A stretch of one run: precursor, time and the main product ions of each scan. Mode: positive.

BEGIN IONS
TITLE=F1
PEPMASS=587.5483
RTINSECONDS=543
558.0195 4
587.5499 100
END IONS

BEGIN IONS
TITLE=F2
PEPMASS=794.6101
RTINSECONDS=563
86.0976 2
125.0028 2
146.9813 2
184.0744 100
185.0780 6
186.0803 5
265.2571 2
341.3037 2
352.2870 2
363.2888 2
591.5287 2
605.5471 12
606.5534 42
607.5564 11
613.5213 2
733.5149 2
791.6263 2
794.6042 7
END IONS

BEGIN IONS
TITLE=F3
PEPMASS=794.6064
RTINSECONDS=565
95.0872 1
146.9814 4
184.0742 100
185.0757 10
186.0786 4
265.2472 1
339.2914 2
341.2961 1
352.2881 2
605.5519 11
606.5538 32
607.5536 7
608.5574 2
613.5161 2
790.6315 2
791.6307 2
792.5929 2
794.6054 8
END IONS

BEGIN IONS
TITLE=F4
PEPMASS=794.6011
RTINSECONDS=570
86.0972 3
146.9809 3
184.0740 100
185.0771 12
186.0795 4
265.2517 1
339.2926 2
342.3073 1
352.2890 3
353.2961 2
605.5532 8
606.5544 32
607.5582 10
608.5602 2
613.5181 2
737.5027 2
791.6263 2
794.6068 6
END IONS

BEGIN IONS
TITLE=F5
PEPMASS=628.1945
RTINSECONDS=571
167.0569 11
223.0642 55
224.0647 12
225.0457 24
267.0007 9
281.0533 11
285.0097 40
299.0617 63
300.0615 15
301.0603 10
341.0162 8
355.0694 100
356.0713 40
357.0687 28
359.0284 28
371.1029 17
372.1050 8
429.0897 10
END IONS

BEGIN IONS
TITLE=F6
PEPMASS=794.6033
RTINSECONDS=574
146.9821 3
184.0738 100
185.0771 10
186.0788 4
339.2937 2
341.3055 3
342.3081 3
353.2885 3
605.5490 12
606.5527 34
607.5574 9
608.5481 2
613.5162 3
733.5197 2
790.6146 2
791.6225 2
792.5938 2
794.6036 7
END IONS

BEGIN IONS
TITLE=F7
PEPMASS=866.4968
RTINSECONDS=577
104.1085 4
123.1134 2
184.0737 7
247.2433 2
265.2536 4
267.2720 4
303.9847 3
305.9807 59
306.9804 13
339.2911 3
341.3070 4
605.5488 100
606.5528 37
607.5553 7
666.4821 3
725.5555 3
864.4921 2
866.4989 34
END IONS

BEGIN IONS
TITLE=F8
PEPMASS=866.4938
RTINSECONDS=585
81.0710 4
95.0857 4
104.1068 3
184.0740 3
265.2552 4
267.2695 3
289.9829 3
305.9812 70
306.9821 8
307.9872 4
341.3051 4
605.5491 100
606.5538 42
607.5553 9
628.2697 3
725.5599 3
864.4907 3
866.4973 45
END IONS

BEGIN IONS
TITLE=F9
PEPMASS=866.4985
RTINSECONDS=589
184.0759 4
267.2667 7
303.9842 4
305.9806 84
306.9819 19
307.9846 6
322.0078 3
339.2845 3
341.3089 4
605.5496 100
606.5554 52
607.5644 10
628.2655 4
808.5817 3
810.5955 4
864.6403 3
866.4962 65
END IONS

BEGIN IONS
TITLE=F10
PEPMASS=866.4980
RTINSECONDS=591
81.0701 3
104.1067 3
146.9811 4
184.0723 4
265.2527 7
267.2635 4
303.9859 4
305.9799 85
306.9833 15
307.9819 8
341.3052 4
605.5517 100
606.5529 43
607.5582 11
628.2668 4
666.4812 3
810.5988 4
866.4986 54
END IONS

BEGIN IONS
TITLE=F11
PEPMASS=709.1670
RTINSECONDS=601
184.0738 13
185.0782 3
186.0801 5
358.0722 2
359.0728 2
568.5085 2
707.1695 100
709.1684 45
END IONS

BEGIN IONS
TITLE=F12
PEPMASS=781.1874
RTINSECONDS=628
146.9825 11
184.0736 100
185.0766 7
223.0653 7
285.0114 6
299.0629 6
300.0606 4
355.0681 11
356.0662 8
357.0698 11
359.0266 4
361.0288 5
371.1049 6
387.2890 5
577.5206 5
599.5020 9
723.4868 8
781.1857 90
END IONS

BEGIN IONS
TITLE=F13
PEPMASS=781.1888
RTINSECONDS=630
125.0000 5
146.9817 13
184.0724 100
357.0634 4
389.3004 4
577.5204 7
578.5205 5
599.4935 8
723.4902 6
724.5085 4
781.1877 30
END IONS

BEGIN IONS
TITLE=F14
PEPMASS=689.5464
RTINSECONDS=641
190.9012 16
206.1913 12
234.2230 19
305.2501 8
361.2883 7
407.2967 29
408.2941 15
528.5165 11
643.5438 100
644.5486 43
645.5486 11
686.4343 5
689.5461 43
END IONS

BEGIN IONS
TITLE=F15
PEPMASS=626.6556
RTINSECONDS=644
190.9021 7
393.9631 6
456.9843 6
457.9885 4
476.9943 4
477.9858 4
478.9933 4
541.0060 17
542.0092 8
559.0214 7
623.0314 100
624.0363 73
625.0352 13
END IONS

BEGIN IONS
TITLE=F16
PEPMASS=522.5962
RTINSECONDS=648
184.0727 18
190.9022 5
522.5986 100
END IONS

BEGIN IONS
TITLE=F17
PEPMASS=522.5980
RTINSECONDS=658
184.0755 12
185.0783 4
190.9011 6
522.5977 100
END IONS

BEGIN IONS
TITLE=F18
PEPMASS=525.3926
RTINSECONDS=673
184.0778 4
190.9021 8
522.5961 100
523.5998 41
525.3925 42
END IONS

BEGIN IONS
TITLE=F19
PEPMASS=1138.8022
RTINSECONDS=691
307.2694 5
309.2782 12
310.2877 6
1135.2893 7
1135.7980 5
1136.3064 7
1136.8185 5
1138.8076 100
END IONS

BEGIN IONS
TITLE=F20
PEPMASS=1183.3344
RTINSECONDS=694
309.2790 9
1183.3306 100
END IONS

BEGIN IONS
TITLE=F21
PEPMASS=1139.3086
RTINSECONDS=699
309.2848 12
1135.8113 5
1136.8186 5
1139.3058 100
END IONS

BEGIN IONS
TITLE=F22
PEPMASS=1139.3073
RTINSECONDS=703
307.2606 3
309.2808 10
310.2813 6
1135.3010 5
1135.8120 4
1136.8236 6
1139.3064 100
END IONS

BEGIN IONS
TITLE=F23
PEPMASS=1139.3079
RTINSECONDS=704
307.2650 5
309.2817 15
1135.2999 7
1135.8070 6
1136.3091 6
1136.8225 6
1139.3063 100
END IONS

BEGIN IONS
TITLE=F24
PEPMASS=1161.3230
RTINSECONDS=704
309.2784 9
1158.8367 3
1161.3176 100
END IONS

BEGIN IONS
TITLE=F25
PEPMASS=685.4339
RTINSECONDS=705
173.9898 4
685.4338 100
END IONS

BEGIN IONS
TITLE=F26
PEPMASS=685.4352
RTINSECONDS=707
683.4323 1
685.4359 100
END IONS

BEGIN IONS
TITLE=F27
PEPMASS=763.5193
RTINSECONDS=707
101.0717 100
102.0748 5
146.9819 6
184.0746 28
279.2686 4
707.4882 8
708.4971 6
END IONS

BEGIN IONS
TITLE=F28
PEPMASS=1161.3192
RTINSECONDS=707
309.2815 12
310.2838 3
685.4354 3
1159.3301 3
1161.3191 100
END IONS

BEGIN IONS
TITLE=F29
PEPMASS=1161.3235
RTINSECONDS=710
307.2663 4
309.2809 13
310.2838 4
1161.3187 100
END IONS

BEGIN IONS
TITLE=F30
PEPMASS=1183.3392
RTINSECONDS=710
307.2665 5
309.2808 9
1181.3412 4
1183.3323 100
END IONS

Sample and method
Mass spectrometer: maXis
Sample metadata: run type: blank; method: C18 reverse phase, positive ESI, maXis Impact HD
Project: GFOP - Food - Italy - Italy plate2
